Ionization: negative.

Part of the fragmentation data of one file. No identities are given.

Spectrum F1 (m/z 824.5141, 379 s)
[
- (824.5139,100%)
]

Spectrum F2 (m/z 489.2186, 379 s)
[
- (489.2187,100%)
]

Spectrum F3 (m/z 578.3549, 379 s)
[
- (578.3552,100%)
]

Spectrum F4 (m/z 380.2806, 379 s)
[
- (380.2806,100%)
]

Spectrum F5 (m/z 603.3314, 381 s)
[
- (78.9590,26%)
- (152.9961,34%)
- (171.1030,44%)
- (295.2284,21%)
- (307.0957,16%)
- (431.2207,18%)
- (603.3298,100%)
]

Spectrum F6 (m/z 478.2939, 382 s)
[
- (478.2939,100%)
]

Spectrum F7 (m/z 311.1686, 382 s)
[
- (183.0121,6%)
- (311.1689,100%)
]

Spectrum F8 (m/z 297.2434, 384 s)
[
- (297.2434,100%)
]

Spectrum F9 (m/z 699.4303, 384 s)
[
- (61.9882,100%)
- (636.4329,4%)
- (699.4313,29%)
]

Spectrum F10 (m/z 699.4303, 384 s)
[
- (61.9881,100%)
- (636.4354,3%)
- (699.4309,27%)
]

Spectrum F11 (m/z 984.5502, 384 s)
[
- (548.3438,100%)
- (549.3472,30%)
- (550.3506,6%)
- (984.5502,47%)
]

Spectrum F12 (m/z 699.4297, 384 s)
[
- (61.9881,100%)
- (636.4362,3%)
- (699.4301,29%)
]

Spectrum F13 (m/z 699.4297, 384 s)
[
- (61.9880,100%)
- (636.4352,4%)
- (699.4296,29%)
]

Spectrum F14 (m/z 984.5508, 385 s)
[
- (377.0931,13%)
- (489.2190,100%)
- (984.5509,10%)
]

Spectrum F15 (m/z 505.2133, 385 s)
[
- (116.0507,7%)
- (152.9961,6%)
- (279.2330,11%)
- (280.2366,35%)
- (505.2102,100%)
]

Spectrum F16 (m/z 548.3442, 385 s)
[
- (548.3442,100%)
]

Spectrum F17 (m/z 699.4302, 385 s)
[
- (61.9881,100%)
- (636.4342,3%)
- (699.4293,27%)
]

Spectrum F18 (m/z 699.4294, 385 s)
[
- (61.9881,100%)
- (636.4346,3%)
- (699.4297,28%)
]

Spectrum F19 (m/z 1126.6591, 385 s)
[
- (341.2200,15%)
- (377.0924,17%)
- (489.2190,100%)
- (636.4351,53%)
]

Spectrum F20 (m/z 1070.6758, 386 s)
[
- (1070.6758,100%)
]

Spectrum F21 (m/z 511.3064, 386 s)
[
- (511.3064,100%)
]

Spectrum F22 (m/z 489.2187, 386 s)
[
- (489.2187,100%)
]

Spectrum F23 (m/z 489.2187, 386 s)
[
- (377.0921,9%)
- (489.2186,100%)
]

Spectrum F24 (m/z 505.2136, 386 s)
[
- (436.1422,3%)
- (505.2135,100%)
]

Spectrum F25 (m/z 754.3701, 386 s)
[
- (754.3699,100%)
]

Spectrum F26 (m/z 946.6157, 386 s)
[
- (309.1745,100%)
- (946.6174,22%)
]

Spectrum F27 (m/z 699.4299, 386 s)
[
- (61.9881,100%)
]

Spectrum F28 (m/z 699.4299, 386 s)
[
- (61.9880,100%)
]

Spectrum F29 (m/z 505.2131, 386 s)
[
- (279.2332,7%)
- (280.2364,17%)
- (505.2116,100%)
]

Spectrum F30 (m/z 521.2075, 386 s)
[
- (521.2075,100%)
]

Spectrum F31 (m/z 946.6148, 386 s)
[
- (96.9601,6%)
- (309.1741,100%)
- (946.6163,7%)
]

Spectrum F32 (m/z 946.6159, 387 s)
[
- (96.9602,6%)
- (309.1747,100%)
- (946.6191,8%)
]

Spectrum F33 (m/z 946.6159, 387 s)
[
- (96.9601,6%)
- (309.1744,100%)
- (946.6237,6%)
]

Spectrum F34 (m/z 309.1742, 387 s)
[
- (309.1743,100%)
]

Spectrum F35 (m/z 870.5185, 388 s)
[
- (870.5187,100%)
]

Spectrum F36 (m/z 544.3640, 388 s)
[
- (544.3642,100%)
]

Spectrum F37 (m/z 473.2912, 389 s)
[
- (473.2912,100%)
]

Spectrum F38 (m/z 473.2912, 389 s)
[
- (71.0500,20%)
- (473.2910,100%)
]

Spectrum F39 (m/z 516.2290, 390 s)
[
- (516.2288,100%)
]

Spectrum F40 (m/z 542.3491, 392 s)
[
- (542.3492,100%)
]

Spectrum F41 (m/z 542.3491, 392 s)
[
- (71.0136,14%)
- (114.0197,100%)
- (542.3503,28%)
]

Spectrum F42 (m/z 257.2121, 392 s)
[
- (257.2121,100%)
]

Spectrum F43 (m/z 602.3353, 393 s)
[
- (371.3165,74%)
- (602.3353,100%)
]

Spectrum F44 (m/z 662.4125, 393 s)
[
- (616.4073,100%)
]

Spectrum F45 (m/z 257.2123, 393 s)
[
- (59.0135,64%)
- (257.2125,100%)
]

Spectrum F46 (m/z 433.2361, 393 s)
[
- (433.2361,100%)
]

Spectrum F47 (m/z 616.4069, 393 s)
[
- (59.0135,63%)
- (71.0136,84%)
- (89.0244,95%)
- (101.0245,47%)
- (119.0351,51%)
- (436.3434,57%)
- (616.4119,100%)
]

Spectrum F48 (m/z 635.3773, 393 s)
[
- (171.1028,76%)
- (172.1062,28%)
- (255.2329,19%)
- (256.2365,18%)
- (635.3768,100%)
]

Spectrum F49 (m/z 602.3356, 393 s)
[
- (343.2140,9%)
- (602.3350,100%)
]

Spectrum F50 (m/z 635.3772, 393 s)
[
- (171.1028,79%)
- (172.1064,28%)
- (255.2331,21%)
- (635.3769,100%)
]

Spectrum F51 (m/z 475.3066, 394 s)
[
- (129.0557,24%)
- (167.0712,32%)
- (185.0818,26%)
- (279.2328,46%)
- (475.3106,100%)
]
